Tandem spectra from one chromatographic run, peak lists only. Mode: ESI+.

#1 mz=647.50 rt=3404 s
| m/z (Th) | RelativeIntensity |
| ---: | ---: |
| 259.242 | 100 |
| 647.504 | 68 |
| 135.117 | 58 |
| 389.268 | 57 |
| 361.273 | 37 |
| 175.133 | 37 |
| 177.164 | 28 |
| 157.122 | 17 |
| 269.226 | 16 |
| 390.273 | 15 |
| 260.245 | 15 |
| 173.132 | 11 |
| 189.165 | 11 |
| 233.175 | 11 |
| 645.491 | 9 |
| 149.133 | 8 |
| 362.277 | 8 |
| 516.368 | 8 |
| 227.200 | 8 |
| 149.023 | 7 |
| 163.148 | 6 |
| 203.180 | 3 |

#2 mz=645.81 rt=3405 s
| m/z (Th) | RelativeIntensity |
| ---: | ---: |
| 259.242 | 100 |
| 389.268 | 55 |
| 361.274 | 47 |
| 135.117 | 46 |
| 175.133 | 28 |
| 177.164 | 22 |
| 515.366 | 19 |
| 269.226 | 16 |
| 173.132 | 15 |
| 157.122 | 13 |
| 189.164 | 11 |
| 149.132 | 10 |
| 516.368 | 9 |
| 233.174 | 8 |
| 239.107 | 8 |
| 227.199 | 6 |
| 163.148 | 6 |

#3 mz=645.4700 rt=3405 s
| m/z (Th) | RelativeIntensity |
| ---: | ---: |
| 259.242 | 100 |
| 389.268 | 61 |
| 175.133 | 53 |
| 361.273 | 47 |
| 135.117 | 46 |
| 515.365 | 45 |
| 177.164 | 25 |
| 157.122 | 24 |
| 173.132 | 21 |
| 233.174 | 20 |
| 516.369 | 20 |
| 269.226 | 16 |
| 514.351 | 16 |
| 149.023 | 13 |
| 571.424 | 13 |
| 239.106 | 11 |
| 311.294 | 10 |
| 189.164 | 10 |
| 149.133 | 9 |
| 570.414 | 8 |
| 227.200 | 5 |
| 255.232 | 4 |

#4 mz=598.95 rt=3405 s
| m/z (Th) | RelativeIntensity |
| ---: | ---: |
| 313.273 | 100 |
| 175.133 | 97 |
| 157.122 | 48 |
| 233.174 | 37 |
| 323.258 | 36 |
| 227.200 | 34 |
| 314.277 | 32 |
| 149.023 | 31 |
| 255.232 | 30 |
| 292.299 | 16 |
| 325.272 | 15 |
| 278.284 | 14 |
| 176.137 | 13 |
| 133.086 | 11 |
| 149.133 | 11 |
| 343.055 | 11 |
| 299.062 | 11 |
| 324.260 | 10 |
| 300.062 | 10 |
| 487.333 | 10 |
| 291.216 | 10 |
| 469.198 | 10 |

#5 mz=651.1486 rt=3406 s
| m/z (Th) | RelativeIntensity |
| ---: | ---: |
| 175.133 | 100 |
| 233.175 | 44 |
| 157.122 | 41 |
| 597.443 | 16 |
| 541.381 | 15 |
| 227.200 | 13 |
| 149.023 | 12 |
| 171.138 | 12 |
| 159.138 | 10 |
| 649.509 | 10 |
| 176.136 | 10 |
| 309.279 | 9 |
| 291.216 | 8 |
| 234.178 | 8 |
| 135.117 | 8 |
| 260.244 | 8 |
| 299.061 | 7 |
| 359.028 | 7 |
| 259.241 | 7 |
| 309.226 | 6 |
| 158.126 | 5 |
| 367.268 | 5 |

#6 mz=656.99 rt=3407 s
| m/z (Th) | RelativeIntensity |
| ---: | ---: |
| 227.200 | 100 |
| 175.133 | 80 |
| 233.175 | 34 |
| 157.122 | 34 |
| 228.204 | 15 |
| 176.136 | 9 |
| 149.023 | 8 |
| 159.138 | 7 |
| 291.216 | 7 |
| 367.268 | 6 |
| 173.117 | 5 |
| 309.227 | 5 |
| 505.332 | 5 |
| 251.185 | 5 |
| 234.178 | 4 |
| 621.416 | 4 |
| 311.257 | 4 |
| 307.263 | 4 |
| 299.061 | 4 |
| 447.291 | 4 |
| 341.304 | 4 |
| 389.253 | 4 |

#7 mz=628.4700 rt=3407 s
| m/z (Th) | RelativeIntensity |
| ---: | ---: |
| 227.200 | 100 |
| 515.364 | 34 |
| 149.023 | 20 |
| 175.133 | 19 |
| 228.204 | 16 |
| 516.368 | 15 |
| 459.301 | 10 |
| 157.122 | 9 |
| 233.174 | 8 |
| 514.352 | 6 |
| 294.279 | 5 |
| 501.346 | 4 |
| 280.263 | 3 |
| 517.373 | 3 |

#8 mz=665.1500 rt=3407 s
| m/z (Th) | RelativeIntensity |
| ---: | ---: |
| 551.328 | 100 |
| 552.332 | 49 |
| 495.266 | 33 |
| 607.391 | 31 |
| 608.394 | 18 |
| 496.269 | 13 |
| 553.335 | 12 |
| 439.203 | 8 |
| 361.273 | 6 |
| 609.397 | 5 |
| 259.242 | 4 |
| 663.451 | 4 |
| 497.272 | 3 |

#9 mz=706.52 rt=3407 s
| m/z (Th) | RelativeIntensity |
| ---: | ---: |
| 184.073 | 100 |
| 563.504 | 38 |
| 565.518 | 35 |
| 175.133 | 32 |
| 227.200 | 23 |
| 551.328 | 21 |
| 564.507 | 20 |
| 566.522 | 17 |
| 193.159 | 15 |
| 157.122 | 15 |
| 607.392 | 13 |
| 233.175 | 11 |
| 495.266 | 7 |
| 552.330 | 7 |
| 168.078 | 7 |
| 185.077 | 6 |
| 149.023 | 6 |
| 663.452 | 6 |
| 608.392 | 5 |
| 313.275 | 5 |
| 297.257 | 5 |
| 151.148 | 4 |

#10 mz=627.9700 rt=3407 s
| m/z (Th) | RelativeIntensity |
| ---: | ---: |
| 227.200 | 100 |
| 515.364 | 46 |
| 175.133 | 23 |
| 516.368 | 18 |
| 149.023 | 16 |
| 228.204 | 15 |
| 459.303 | 14 |
| 513.349 | 13 |
| 157.122 | 10 |
| 294.279 | 8 |
| 514.352 | 8 |
| 233.175 | 8 |
| 460.304 | 5 |
| 457.287 | 4 |
| 571.424 | 4 |
| 266.247 | 3 |
| 517.371 | 3 |

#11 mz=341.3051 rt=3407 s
| m/z (Th) | RelativeIntensity |
| ---: | ---: |
| 57.071 | 100 |
| 71.086 | 83 |
| 85.102 | 47 |
| 69.071 | 45 |
| 95.086 | 41 |
| 83.086 | 41 |
| 97.102 | 33 |
| 81.071 | 27 |
| 109.102 | 27 |
| 89.060 | 20 |
| 67.055 | 17 |
| 55.055 | 16 |
| 57.034 | 13 |
| 87.045 | 12 |
| 111.117 | 12 |
| 121.101 | 11 |
| 135.117 | 11 |
| 103.076 | 10 |
| 93.070 | 8 |
| 341.306 | 8 |
| 98.985 | 8 |
| 111.081 | 8 |

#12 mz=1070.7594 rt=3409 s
| m/z (Th) | RelativeIntensity |
| ---: | ---: |
| 551.329 | 100 |
| 495.266 | 40 |
| 607.391 | 38 |
| 552.332 | 36 |
| 149.023 | 16 |
| 608.394 | 15 |
| 496.269 | 12 |
| 439.203 | 9 |
| 663.453 | 6 |
| 553.335 | 4 |

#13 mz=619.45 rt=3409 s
| m/z (Th) | RelativeIntensity |
| ---: | ---: |
| 175.133 | 100 |
| 233.174 | 47 |
| 239.107 | 44 |
| 227.201 | 14 |
| 291.216 | 12 |
| 176.136 | 10 |
| 241.123 | 9 |
| 240.111 | 8 |
| 309.227 | 8 |
| 251.185 | 8 |
| 367.268 | 7 |
| 563.375 | 7 |
| 234.178 | 7 |
| 295.169 | 7 |
| 505.335 | 6 |
| 365.314 | 6 |
| 389.250 | 5 |
| 173.117 | 5 |
| 447.290 | 5 |
| 215.165 | 5 |
| 184.073 | 5 |
| 572.542 | 5 |

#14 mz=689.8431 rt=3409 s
| m/z (Th) | RelativeIntensity |
| ---: | ---: |
| 175.133 | 100 |
| 149.023 | 52 |
| 551.504 | 49 |
| 233.175 | 45 |
| 157.122 | 41 |
| 687.505 | 29 |
| 227.200 | 28 |
| 168.078 | 22 |
| 184.073 | 16 |
| 551.329 | 16 |
| 607.390 | 11 |
| 159.138 | 9 |
| 176.137 | 9 |
| 177.164 | 9 |
| 167.034 | 8 |
| 291.218 | 8 |
| 361.274 | 8 |
| 495.267 | 7 |
| 239.109 | 7 |
| 307.263 | 7 |
| 413.267 | 7 |
| 447.293 | 7 |

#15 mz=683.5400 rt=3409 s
| m/z (Th) | RelativeIntensity |
| ---: | ---: |
| 552.332 | 100 |
| 177.164 | 93 |
| 361.273 | 79 |
| 259.242 | 79 |
| 496.269 | 65 |
| 608.395 | 61 |
| 189.164 | 39 |
| 553.335 | 29 |
| 359.028 | 26 |
| 551.328 | 24 |
| 362.277 | 24 |
| 260.245 | 23 |
| 609.398 | 20 |
| 495.266 | 20 |
| 664.458 | 18 |
| 178.167 | 14 |
| 497.273 | 14 |
| 446.384 | 12 |
| 355.070 | 11 |
| 440.206 | 10 |
| 175.133 | 10 |
| 299.062 | 9 |

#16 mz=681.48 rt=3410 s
| m/z (Th) | RelativeIntensity |
| ---: | ---: |
| 551.328 | 100 |
| 495.265 | 70 |
| 607.391 | 61 |
| 552.332 | 49 |
| 177.164 | 35 |
| 259.242 | 32 |
| 361.273 | 32 |
| 608.394 | 32 |
| 496.269 | 26 |
| 189.164 | 16 |
| 663.453 | 14 |
| 439.202 | 13 |
| 553.334 | 11 |
| 664.456 | 9 |
| 609.398 | 8 |
| 362.277 | 7 |
| 497.272 | 6 |
| 260.245 | 5 |
| 440.207 | 4 |
| 178.167 | 4 |
| 173.132 | 3 |
| 647.503 | 3 |

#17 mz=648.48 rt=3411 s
| m/z (Th) | RelativeIntensity |
| ---: | ---: |
| 259.242 | 100 |
| 389.268 | 59 |
| 135.117 | 56 |
| 175.133 | 46 |
| 361.273 | 39 |
| 177.164 | 29 |
| 260.245 | 22 |
| 390.271 | 20 |
| 157.122 | 20 |
| 233.174 | 17 |
| 269.226 | 17 |
| 149.132 | 12 |
| 362.276 | 12 |
| 189.164 | 11 |
| 149.023 | 10 |
| 227.200 | 10 |
| 239.106 | 6 |
| 136.120 | 4 |
| 176.136 | 4 |
| 517.373 | 4 |
| 178.166 | 4 |
| 270.229 | 4 |

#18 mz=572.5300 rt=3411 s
| m/z (Th) | RelativeIntensity |
| ---: | ---: |
| 299.258 | 100 |
| 313.273 | 93 |
| 537.488 | 41 |
| 175.133 | 30 |
| 227.201 | 28 |
| 314.277 | 23 |
| 300.261 | 23 |
| 538.492 | 17 |
| 157.122 | 16 |
| 123.117 | 12 |
| 233.175 | 12 |
| 535.471 | 8 |
| 137.132 | 8 |
| 133.086 | 8 |
| 149.023 | 8 |
| 311.258 | 8 |
| 285.242 | 7 |
| 243.231 | 5 |
| 536.474 | 5 |
| 257.248 | 5 |
| 151.148 | 5 |
| 228.204 | 4 |

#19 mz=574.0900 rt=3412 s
| m/z (Th) | RelativeIntensity |
| ---: | ---: |
| 299.258 | 100 |
| 313.273 | 90 |
| 537.487 | 41 |
| 175.133 | 40 |
| 314.277 | 25 |
| 300.261 | 24 |
| 538.491 | 23 |
| 157.122 | 20 |
| 233.174 | 14 |
| 123.117 | 10 |
| 133.086 | 9 |
| 137.132 | 8 |
| 149.023 | 7 |
| 389.209 | 6 |
| 227.200 | 5 |
| 151.148 | 5 |
| 243.232 | 5 |
| 257.247 | 5 |
| 539.493 | 5 |
| 413.266 | 5 |
| 333.147 | 4 |
| 315.280 | 4 |

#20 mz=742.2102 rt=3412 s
| m/z (Th) | RelativeIntensity |
| ---: | ---: |
| 184.073 | 100 |
| 175.133 | 37 |
| 299.061 | 36 |
| 223.063 | 27 |
| 413.265 | 22 |
| 197.081 | 21 |
| 227.200 | 20 |
| 225.043 | 18 |
| 239.095 | 18 |
| 157.122 | 17 |
| 359.028 | 16 |
| 168.078 | 14 |
| 233.174 | 14 |
| 300.062 | 11 |
| 740.671 | 10 |
| 297.258 | 9 |
| 167.056 | 9 |
| 285.009 | 9 |
| 355.070 | 8 |
| 363.289 | 7 |
| 259.241 | 7 |
| 344.975 | 7 |

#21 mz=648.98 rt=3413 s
| m/z (Th) | RelativeIntensity |
| ---: | ---: |
| 259.242 | 100 |
| 175.133 | 71 |
| 135.117 | 57 |
| 389.268 | 51 |
| 361.273 | 43 |
| 233.175 | 33 |
| 157.122 | 31 |
| 260.245 | 28 |
| 390.271 | 24 |
| 177.164 | 24 |
| 269.226 | 19 |
| 362.277 | 15 |
| 239.107 | 14 |
| 189.164 | 14 |
| 149.133 | 12 |
| 240.109 | 11 |
| 227.201 | 10 |
| 149.023 | 9 |
| 163.148 | 8 |
| 159.138 | 7 |
| 136.120 | 6 |
| 178.167 | 4 |

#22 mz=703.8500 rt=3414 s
| m/z (Th) | RelativeIntensity |
| ---: | ---: |
| 563.503 | 100 |
| 564.507 | 46 |
| 175.133 | 31 |
| 168.078 | 14 |
| 157.122 | 13 |
| 297.257 | 11 |
| 149.023 | 10 |
| 184.073 | 10 |
| 227.200 | 9 |
| 565.514 | 8 |
| 233.175 | 8 |
| 151.148 | 7 |
| 313.273 | 5 |
| 292.299 | 5 |
| 285.009 | 5 |
| 239.236 | 4 |
| 159.138 | 4 |
| 312.325 | 4 |
| 357.262 | 4 |
| 535.297 | 4 |
| 233.226 | 4 |
| 304.300 | 4 |

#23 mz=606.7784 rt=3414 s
| m/z (Th) | RelativeIntensity |
| ---: | ---: |
| 239.107 | 100 |
| 175.133 | 54 |
| 240.110 | 45 |
| 157.122 | 23 |
| 233.175 | 17 |
| 133.086 | 11 |
| 241.122 | 9 |
| 176.136 | 7 |
| 149.023 | 7 |
| 309.278 | 6 |
| 227.200 | 5 |
| 169.026 | 5 |
| 171.138 | 5 |
| 242.127 | 5 |
| 278.284 | 4 |
| 159.138 | 4 |
| 225.042 | 4 |
| 495.207 | 4 |
| 291.216 | 4 |
| 367.267 | 3 |
| 290.284 | 3 |
| 175.075 | 3 |

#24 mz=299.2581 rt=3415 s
| m/z (Th) | RelativeIntensity |
| ---: | ---: |
| 89.060 | 100 |
| 57.071 | 65 |
| 71.086 | 57 |
| 95.086 | 38 |
| 133.086 | 38 |
| 69.071 | 33 |
| 85.102 | 32 |
| 81.070 | 27 |
| 83.086 | 27 |
| 109.102 | 20 |
| 97.102 | 19 |
| 283.030 | 17 |
| 57.034 | 17 |
| 67.055 | 13 |
| 123.117 | 11 |
| 299.257 | 11 |
| 111.117 | 10 |
| 55.055 | 9 |
| 284.029 | 8 |
| 121.101 | 7 |
| 87.045 | 7 |
| 103.076 | 7 |

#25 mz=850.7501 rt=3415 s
| m/z (Th) | RelativeIntensity |
| ---: | ---: |
| 149.023 | 100 |
| 71.086 | 15 |
| 167.034 | 12 |
| 150.027 | 8 |
| 87.045 | 4 |
| 117.091 | 4 |
| 91.058 | 4 |
| 115.076 | 3 |
| 285.009 | 3 |

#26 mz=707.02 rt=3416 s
| m/z (Th) | RelativeIntensity |
| ---: | ---: |
| 565.518 | 100 |
| 184.073 | 98 |
| 175.133 | 66 |
| 566.522 | 49 |
| 227.200 | 44 |
| 551.328 | 37 |
| 563.503 | 35 |
| 564.506 | 29 |
| 157.122 | 28 |
| 607.390 | 27 |
| 233.174 | 25 |
| 193.159 | 16 |
| 552.331 | 14 |
| 495.263 | 13 |
| 663.453 | 11 |
| 313.272 | 11 |
| 567.523 | 11 |
| 608.393 | 10 |
| 149.023 | 10 |
| 282.278 | 9 |
| 299.258 | 8 |
| 159.138 | 8 |

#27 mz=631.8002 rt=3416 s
| m/z (Th) | RelativeIntensity |
| ---: | ---: |
| 175.133 | 100 |
| 157.122 | 45 |
| 227.200 | 38 |
| 233.175 | 38 |
| 228.204 | 28 |
| 149.023 | 28 |
| 313.273 | 18 |
| 285.243 | 18 |
| 176.136 | 10 |
| 291.215 | 9 |
| 159.138 | 9 |
| 133.086 | 9 |
| 517.372 | 7 |
| 309.227 | 6 |
| 413.264 | 6 |
| 251.185 | 6 |
| 234.178 | 6 |
| 367.269 | 6 |
| 314.276 | 6 |
| 158.126 | 5 |
| 447.291 | 5 |
| 283.263 | 5 |

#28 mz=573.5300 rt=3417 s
| m/z (Th) | RelativeIntensity |
| ---: | ---: |
| 313.273 | 100 |
| 299.258 | 97 |
| 537.488 | 42 |
| 314.277 | 28 |
| 300.261 | 25 |
| 538.491 | 19 |
| 175.133 | 17 |
| 123.117 | 12 |
| 157.122 | 9 |
| 137.133 | 7 |
| 233.175 | 7 |
| 257.247 | 6 |
| 243.231 | 5 |
| 539.493 | 4 |
| 133.086 | 4 |
| 151.148 | 4 |
| 125.133 | 4 |
| 315.279 | 3 |
| 165.164 | 3 |
| 301.264 | 3 |
| 149.023 | 3 |

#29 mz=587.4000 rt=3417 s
| m/z (Th) | RelativeIntensity |
| ---: | ---: |
| 239.107 | 100 |
| 240.110 | 17 |
| 241.122 | 10 |
| 227.200 | 5 |
| 175.133 | 5 |
| 228.204 | 4 |

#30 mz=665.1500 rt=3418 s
| m/z (Th) | RelativeIntensity |
| ---: | ---: |
| 551.328 | 100 |
| 552.332 | 48 |
| 495.265 | 39 |
| 607.391 | 29 |
| 608.394 | 15 |
| 496.268 | 15 |
| 553.335 | 12 |
| 439.203 | 9 |
| 361.273 | 8 |
| 259.242 | 7 |
| 609.395 | 4 |
| 663.453 | 3 |

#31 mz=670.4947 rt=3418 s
| m/z (Th) | RelativeIntensity |
| ---: | ---: |
| 227.200 | 100 |
| 175.133 | 45 |
| 149.023 | 40 |
| 233.175 | 21 |
| 157.122 | 20 |
| 359.028 | 13 |
| 361.026 | 9 |
| 360.029 | 9 |
| 299.062 | 7 |
| 285.009 | 6 |
| 159.138 | 6 |
| 225.043 | 6 |
| 355.070 | 5 |
| 597.443 | 5 |
| 283.263 | 5 |
| 176.137 | 5 |
| 167.034 | 4 |
| 291.216 | 4 |
| 300.061 | 4 |
| 446.383 | 4 |
| 167.056 | 4 |
| 362.276 | 4 |

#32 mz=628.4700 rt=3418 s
| m/z (Th) | RelativeIntensity |
| ---: | ---: |
| 227.200 | 100 |
| 515.365 | 69 |
| 516.368 | 27 |
| 175.133 | 23 |
| 459.302 | 21 |
| 228.204 | 15 |
| 149.023 | 13 |
| 157.122 | 13 |
| 294.279 | 11 |
| 514.353 | 10 |
| 233.175 | 8 |
| 280.263 | 7 |
| 266.249 | 7 |
| 571.425 | 6 |
| 460.305 | 6 |
| 517.370 | 6 |
| 403.238 | 4 |

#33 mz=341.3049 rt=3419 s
| m/z (Th) | RelativeIntensity |
| ---: | ---: |
| 57.071 | 100 |
| 71.086 | 80 |
| 85.102 | 44 |
| 69.071 | 41 |
| 95.086 | 41 |
| 83.086 | 39 |
| 97.102 | 32 |
| 81.071 | 32 |
| 89.060 | 20 |
| 109.102 | 19 |
| 55.055 | 15 |
| 98.985 | 15 |
| 67.055 | 15 |
| 57.034 | 15 |
| 135.117 | 12 |
| 111.117 | 11 |
| 123.117 | 10 |
| 87.045 | 10 |
| 58.074 | 9 |
| 84.089 | 8 |
| 103.076 | 8 |
| 59.050 | 8 |

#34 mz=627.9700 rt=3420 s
| m/z (Th) | RelativeIntensity |
| ---: | ---: |
| 227.201 | 100 |
| 515.365 | 37 |
| 175.133 | 22 |
| 149.023 | 16 |
| 228.204 | 15 |
| 516.368 | 14 |
| 459.302 | 12 |
| 157.122 | 10 |
| 294.279 | 9 |
| 513.350 | 9 |
| 266.248 | 7 |
| 280.264 | 7 |
| 233.175 | 6 |
| 514.352 | 6 |
| 460.308 | 4 |
| 571.428 | 4 |
| 225.043 | 4 |
| 239.094 | 4 |
| 299.062 | 4 |

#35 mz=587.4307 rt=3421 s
| m/z (Th) | RelativeIntensity |
| ---: | ---: |
| 239.106 | 100 |
| 240.110 | 18 |
| 241.122 | 11 |
| 313.273 | 9 |
| 227.200 | 5 |
| 175.133 | 4 |
| 228.204 | 3 |

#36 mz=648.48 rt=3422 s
| m/z (Th) | RelativeIntensity |
| ---: | ---: |
| 259.242 | 100 |
| 389.268 | 55 |
| 135.117 | 54 |
| 175.133 | 48 |
| 361.273 | 38 |
| 177.164 | 25 |
| 157.122 | 25 |
| 260.245 | 24 |
| 239.106 | 19 |
| 269.227 | 18 |
| 233.174 | 15 |
| 362.276 | 15 |
| 390.272 | 15 |
| 240.110 | 11 |
| 149.133 | 11 |
| 149.023 | 10 |
| 227.200 | 10 |
| 136.120 | 9 |
| 189.164 | 9 |
| 363.287 | 8 |
| 241.121 | 7 |
| 163.148 | 7 |

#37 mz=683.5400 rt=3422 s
| m/z (Th) | RelativeIntensity |
| ---: | ---: |
| 177.164 | 100 |
| 259.242 | 86 |
| 361.273 | 81 |
| 496.270 | 58 |
| 189.164 | 43 |
| 552.332 | 42 |
| 362.277 | 25 |
| 460.402 | 22 |
| 359.028 | 22 |
| 608.393 | 20 |
| 495.265 | 20 |
| 260.245 | 20 |
| 175.133 | 18 |
| 178.167 | 16 |
| 497.271 | 14 |
| 553.333 | 13 |
| 551.331 | 11 |
| 440.208 | 10 |
| 363.287 | 10 |
| 269.226 | 8 |
| 285.010 | 8 |
| 355.069 | 7 |

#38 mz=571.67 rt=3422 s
| m/z (Th) | RelativeIntensity |
| ---: | ---: |
| 299.258 | 100 |
| 313.273 | 96 |
| 537.488 | 40 |
| 314.277 | 18 |
| 300.261 | 16 |
| 227.200 | 16 |
| 538.491 | 13 |
| 175.133 | 12 |
| 123.117 | 10 |
| 137.132 | 7 |
| 157.122 | 7 |
| 257.247 | 5 |
| 151.148 | 5 |
| 243.231 | 5 |
| 233.174 | 4 |
| 149.023 | 4 |
| 535.472 | 4 |
| 311.258 | 4 |
| 125.133 | 3 |
| 228.204 | 3 |

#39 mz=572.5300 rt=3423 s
| m/z (Th) | RelativeIntensity |
| ---: | ---: |
| 313.273 | 100 |
| 299.258 | 100 |
| 537.488 | 36 |
| 314.277 | 25 |
| 300.261 | 21 |
| 538.490 | 16 |
| 123.117 | 10 |
| 175.133 | 10 |
| 227.200 | 6 |
| 137.133 | 6 |
| 257.247 | 4 |
| 243.232 | 4 |
| 151.148 | 4 |
| 157.122 | 4 |
| 233.175 | 3 |
| 125.133 | 3 |

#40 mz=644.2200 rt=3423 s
| m/z (Th) | RelativeIntensity |
| ---: | ---: |
| 239.106 | 100 |
| 175.133 | 89 |
| 515.364 | 53 |
| 513.349 | 42 |
| 157.122 | 39 |
| 241.122 | 32 |
| 233.175 | 28 |
| 516.368 | 22 |
| 514.352 | 18 |
| 255.231 | 16 |
| 569.411 | 16 |
| 149.023 | 14 |
| 240.110 | 13 |
| 227.201 | 11 |
| 571.425 | 11 |
| 133.086 | 10 |
| 570.414 | 10 |
| 176.136 | 9 |
| 159.138 | 8 |
| 457.289 | 8 |
| 459.302 | 7 |
| 291.216 | 7 |

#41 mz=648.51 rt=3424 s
| m/z (Th) | RelativeIntensity |
| ---: | ---: |
| 259.242 | 100 |
| 135.117 | 60 |
| 389.268 | 58 |
| 361.273 | 44 |
| 175.133 | 44 |
| 648.507 | 43 |
| 177.164 | 28 |
| 260.245 | 27 |
| 157.122 | 24 |
| 269.226 | 22 |
| 390.272 | 18 |
| 233.174 | 16 |
| 362.277 | 13 |
| 189.164 | 12 |
| 149.132 | 11 |
| 239.106 | 10 |
| 227.200 | 9 |
| 149.023 | 8 |
| 391.280 | 8 |
| 163.148 | 8 |
| 363.287 | 6 |
| 136.121 | 6 |

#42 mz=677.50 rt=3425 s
| m/z (Th) | RelativeIntensity |
| ---: | ---: |
| 175.133 | 100 |
| 157.122 | 47 |
| 233.175 | 38 |
| 168.079 | 33 |
| 231.101 | 29 |
| 549.313 | 19 |
| 149.023 | 15 |
| 605.376 | 14 |
| 184.074 | 14 |
| 290.249 | 14 |
| 159.138 | 10 |
| 176.137 | 10 |
| 227.201 | 10 |
| 181.159 | 9 |
| 307.262 | 9 |
| 284.295 | 9 |
| 177.164 | 9 |
| 203.107 | 8 |
| 423.173 | 8 |
| 550.317 | 8 |
| 291.217 | 7 |
| 257.227 | 7 |

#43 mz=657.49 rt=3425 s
| m/z (Th) | RelativeIntensity |
| ---: | ---: |
| 227.200 | 100 |
| 175.133 | 91 |
| 233.175 | 37 |
| 157.122 | 37 |
| 228.204 | 19 |
| 341.305 | 9 |
| 291.216 | 9 |
| 176.136 | 9 |
| 309.228 | 8 |
| 149.023 | 8 |
| 159.138 | 8 |
| 447.293 | 7 |
| 234.177 | 6 |
| 605.549 | 6 |
| 563.375 | 6 |
| 299.258 | 5 |
| 173.117 | 5 |
| 367.268 | 5 |
| 505.334 | 5 |
| 313.273 | 5 |
| 215.164 | 5 |
| 621.418 | 5 |

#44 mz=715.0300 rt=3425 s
| m/z (Th) | RelativeIntensity |
| ---: | ---: |
| 227.201 | 100 |
| 255.232 | 73 |
| 175.133 | 59 |
| 309.279 | 55 |
| 474.375 | 33 |
| 168.078 | 31 |
| 233.175 | 28 |
| 712.615 | 26 |
| 157.122 | 26 |
| 236.149 | 23 |
| 149.023 | 17 |
| 310.282 | 16 |
| 475.378 | 15 |
| 456.368 | 15 |
| 256.235 | 14 |
| 191.143 | 14 |
| 460.408 | 9 |
| 575.503 | 9 |
| 457.371 | 7 |
| 159.138 | 7 |
| 488.394 | 6 |
| 228.204 | 6 |

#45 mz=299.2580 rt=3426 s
| m/z (Th) | RelativeIntensity |
| ---: | ---: |
| 89.060 | 100 |
| 57.071 | 72 |
| 71.086 | 57 |
| 95.086 | 46 |
| 85.102 | 38 |
| 133.086 | 36 |
| 69.071 | 35 |
| 81.071 | 34 |
| 83.086 | 31 |
| 97.102 | 24 |
| 57.034 | 24 |
| 109.102 | 24 |
| 299.258 | 17 |
| 283.030 | 15 |
| 67.055 | 15 |
| 123.117 | 14 |
| 111.117 | 10 |
| 55.055 | 10 |
| 103.076 | 7 |
| 121.102 | 7 |
| 107.086 | 7 |
| 135.117 | 6 |

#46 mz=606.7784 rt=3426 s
| m/z (Th) | RelativeIntensity |
| ---: | ---: |
| 225.043 | 100 |
| 239.095 | 86 |
| 175.133 | 71 |
| 299.062 | 55 |
| 167.056 | 32 |
| 157.122 | 32 |
| 149.045 | 29 |
| 233.175 | 25 |
| 221.084 | 20 |
| 240.110 | 19 |
| 226.043 | 18 |
| 227.022 | 16 |
| 133.086 | 11 |
| 149.024 | 11 |
| 290.283 | 11 |
| 240.093 | 11 |
| 300.062 | 11 |
| 446.295 | 8 |
| 313.274 | 8 |
| 227.201 | 8 |
| 447.293 | 7 |
| 169.026 | 7 |

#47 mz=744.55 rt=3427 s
| m/z (Th) | RelativeIntensity |
| ---: | ---: |
| 184.073 | 100 |
| 117.091 | 17 |
| 115.076 | 14 |
| 603.534 | 10 |
| 109.102 | 9 |
| 135.117 | 8 |
| 121.101 | 7 |
| 168.078 | 7 |
| 604.537 | 6 |
| 175.133 | 6 |
| 562.556 | 5 |
| 265.252 | 5 |
| 125.000 | 5 |
| 123.117 | 4 |
| 149.132 | 4 |
| 223.063 | 3 |
| 111.117 | 3 |
| 157.122 | 3 |
| 299.061 | 3 |
| 227.200 | 3 |
| 308.294 | 3 |

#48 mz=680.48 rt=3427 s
| m/z (Th) | RelativeIntensity |
| ---: | ---: |
| 495.266 | 100 |
| 551.328 | 58 |
| 361.273 | 52 |
| 259.242 | 50 |
| 177.164 | 49 |
| 496.269 | 37 |
| 552.332 | 25 |
| 189.164 | 20 |
| 439.203 | 19 |
| 607.391 | 18 |
| 608.395 | 9 |
| 440.206 | 6 |
| 647.502 | 6 |
| 175.133 | 5 |
| 497.272 | 5 |
| 269.226 | 4 |
| 553.333 | 4 |
| 163.148 | 4 |
| 663.454 | 3 |

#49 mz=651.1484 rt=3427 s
| m/z (Th) | RelativeIntensity |
| ---: | ---: |
| 175.133 | 100 |
| 157.122 | 44 |
| 233.175 | 42 |
| 649.514 | 21 |
| 259.242 | 16 |
| 227.200 | 13 |
| 135.117 | 13 |
| 391.281 | 11 |
| 176.136 | 11 |
| 149.023 | 11 |
| 171.138 | 10 |
| 159.138 | 10 |
| 541.379 | 10 |
| 291.216 | 9 |
| 260.245 | 9 |
| 309.279 | 8 |
| 169.026 | 7 |
| 597.445 | 7 |
| 363.287 | 7 |
| 251.185 | 6 |
| 294.278 | 5 |
| 283.263 | 5 |

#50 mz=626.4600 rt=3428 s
| m/z (Th) | RelativeIntensity |
| ---: | ---: |
| 239.095 | 100 |
| 227.200 | 95 |
| 225.043 | 89 |
| 299.061 | 49 |
| 240.096 | 28 |
| 149.045 | 28 |
| 175.133 | 27 |
| 221.084 | 26 |
| 167.055 | 25 |
| 226.043 | 22 |
| 149.024 | 20 |
| 300.062 | 18 |
| 241.092 | 17 |
| 280.263 | 16 |
| 227.021 | 13 |
| 227.041 | 13 |
| 513.348 | 13 |
| 515.363 | 12 |
| 157.122 | 12 |
| 294.279 | 11 |
| 301.059 | 11 |
| 295.103 | 10 |

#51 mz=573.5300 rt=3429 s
| m/z (Th) | RelativeIntensity |
| ---: | ---: |
| 313.273 | 100 |
| 299.258 | 96 |
| 537.487 | 40 |
| 314.277 | 27 |
| 300.261 | 25 |
| 538.492 | 20 |
| 175.133 | 15 |
| 123.117 | 10 |
| 137.133 | 8 |
| 157.123 | 6 |
| 233.175 | 5 |
| 243.232 | 5 |
| 315.280 | 5 |
| 151.148 | 4 |
| 539.492 | 4 |
| 257.247 | 4 |
| 125.132 | 3 |
| 301.264 | 3 |

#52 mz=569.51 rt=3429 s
| m/z (Th) | RelativeIntensity |
| ---: | ---: |
| 313.273 | 100 |
| 227.200 | 32 |
| 314.277 | 25 |
| 175.133 | 11 |
| 123.117 | 10 |
| 535.472 | 9 |
| 551.504 | 9 |
| 299.258 | 9 |
| 279.287 | 7 |
| 257.247 | 7 |
| 278.284 | 6 |
| 157.122 | 6 |
| 228.204 | 6 |
| 311.258 | 6 |
| 137.132 | 6 |
| 149.023 | 5 |
| 552.503 | 4 |
| 233.174 | 3 |
| 151.148 | 3 |

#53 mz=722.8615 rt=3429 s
| m/z (Th) | RelativeIntensity |
| ---: | ---: |
| 184.073 | 100 |
| 495.266 | 47 |
| 175.133 | 45 |
| 486.379 | 32 |
| 297.257 | 28 |
| 551.329 | 23 |
| 474.379 | 21 |
| 233.175 | 19 |
| 157.122 | 19 |
| 496.269 | 17 |
| 236.149 | 16 |
| 227.200 | 12 |
| 468.368 | 12 |
| 292.299 | 11 |
| 439.203 | 11 |
| 185.077 | 11 |
| 456.368 | 11 |
| 223.064 | 10 |
| 282.279 | 10 |
| 313.273 | 9 |
| 361.274 | 9 |
| 278.284 | 8 |

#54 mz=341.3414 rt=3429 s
| m/z (Th) | RelativeIntensity |
| ---: | ---: |
| 57.071 | 100 |
| 71.086 | 72 |
| 85.102 | 42 |
| 89.060 | 31 |
| 69.071 | 30 |
| 83.086 | 27 |
| 103.076 | 26 |
| 95.086 | 21 |
| 97.102 | 20 |
| 81.071 | 18 |
| 55.055 | 13 |
| 109.102 | 11 |
| 67.055 | 9 |
| 285.278 | 8 |
| 117.091 | 8 |
| 135.117 | 8 |
| 111.117 | 7 |
| 121.102 | 7 |
| 87.045 | 6 |
| 107.086 | 6 |
| 97.065 | 6 |
| 101.060 | 6 |

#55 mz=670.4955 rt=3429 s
| m/z (Th) | RelativeIntensity |
| ---: | ---: |
| 227.200 | 100 |
| 149.023 | 41 |
| 175.133 | 35 |
| 233.175 | 17 |
| 157.122 | 15 |
| 364.293 | 7 |
| 359.028 | 6 |
| 363.289 | 6 |
| 361.026 | 5 |
| 285.009 | 5 |
| 360.028 | 5 |
| 167.034 | 4 |
| 225.044 | 4 |
| 260.245 | 4 |
| 283.262 | 4 |
| 299.061 | 3 |
| 159.138 | 3 |
| 259.242 | 3 |
| 177.164 | 3 |
| 621.417 | 3 |
| 176.136 | 3 |
| 541.382 | 3 |

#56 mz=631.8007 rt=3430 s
| m/z (Th) | RelativeIntensity |
| ---: | ---: |
| 175.133 | 100 |
| 149.023 | 46 |
| 233.174 | 43 |
| 157.122 | 40 |
| 227.201 | 25 |
| 228.204 | 17 |
| 133.086 | 12 |
| 313.274 | 12 |
| 176.136 | 12 |
| 159.138 | 9 |
| 309.226 | 8 |
| 291.212 | 7 |
| 283.263 | 6 |
| 413.265 | 6 |
| 447.290 | 6 |
| 285.242 | 6 |
| 367.268 | 6 |
| 234.178 | 6 |
| 563.375 | 6 |
| 251.185 | 6 |
| 177.055 | 5 |
| 167.034 | 5 |

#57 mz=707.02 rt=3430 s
| m/z (Th) | RelativeIntensity |
| ---: | ---: |
| 565.519 | 100 |
| 566.523 | 47 |
| 233.174 | 19 |
| 227.200 | 17 |
| 567.526 | 11 |
| 564.506 | 9 |
| 563.503 | 8 |
| 299.258 | 7 |
| 313.272 | 6 |
| 297.257 | 6 |
| 309.225 | 5 |
| 199.169 | 5 |
| 282.278 | 5 |
| 341.305 | 5 |
| 291.216 | 4 |
| 523.473 | 4 |
| 251.185 | 3 |
| 255.232 | 3 |
| 307.262 | 3 |
| 289.215 | 3 |

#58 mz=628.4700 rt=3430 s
| m/z (Th) | RelativeIntensity |
| ---: | ---: |
| 227.200 | 100 |
| 175.133 | 20 |
| 239.095 | 19 |
| 149.023 | 18 |
| 225.042 | 17 |
| 228.204 | 16 |
| 280.263 | 12 |
| 241.092 | 12 |
| 157.122 | 10 |
| 233.175 | 9 |
| 299.061 | 9 |
| 227.040 | 9 |
| 240.096 | 8 |
| 294.278 | 8 |
| 301.059 | 7 |
| 226.043 | 7 |
| 266.247 | 7 |
| 167.056 | 6 |
| 149.045 | 6 |
| 516.366 | 4 |

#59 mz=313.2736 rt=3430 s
| m/z (Th) | RelativeIntensity |
| ---: | ---: |
| 57.071 | 100 |
| 71.086 | 84 |
| 95.086 | 62 |
| 85.102 | 50 |
| 83.086 | 44 |
| 81.070 | 41 |
| 109.102 | 40 |
| 69.071 | 35 |
| 97.102 | 30 |
| 91.055 | 29 |
| 57.034 | 29 |
| 313.273 | 24 |
| 67.055 | 18 |
| 123.117 | 16 |
| 89.060 | 15 |
| 55.055 | 12 |
| 121.065 | 11 |
| 225.043 | 10 |
| 111.117 | 8 |
| 149.023 | 8 |
| 93.070 | 7 |
| 121.101 | 6 |

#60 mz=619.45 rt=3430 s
| m/z (Th) | RelativeIntensity |
| ---: | ---: |
| 175.133 | 100 |
| 157.122 | 47 |
| 239.107 | 46 |
| 233.174 | 35 |
| 227.200 | 16 |
| 149.024 | 12 |
| 159.138 | 10 |
| 133.086 | 10 |
| 176.136 | 9 |
| 291.216 | 8 |
| 251.184 | 7 |
| 241.121 | 7 |
| 135.117 | 6 |
| 240.109 | 6 |
| 447.292 | 6 |
| 295.169 | 6 |
| 234.178 | 6 |
| 367.269 | 6 |
| 281.154 | 4 |
| 389.251 | 3 |
| 137.133 | 3 |

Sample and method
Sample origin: Theonella swinhoei
Acquired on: Q Exactive
Preparation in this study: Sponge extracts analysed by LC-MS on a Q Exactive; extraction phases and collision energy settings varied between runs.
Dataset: Theonella swinhoei (white chemotype)
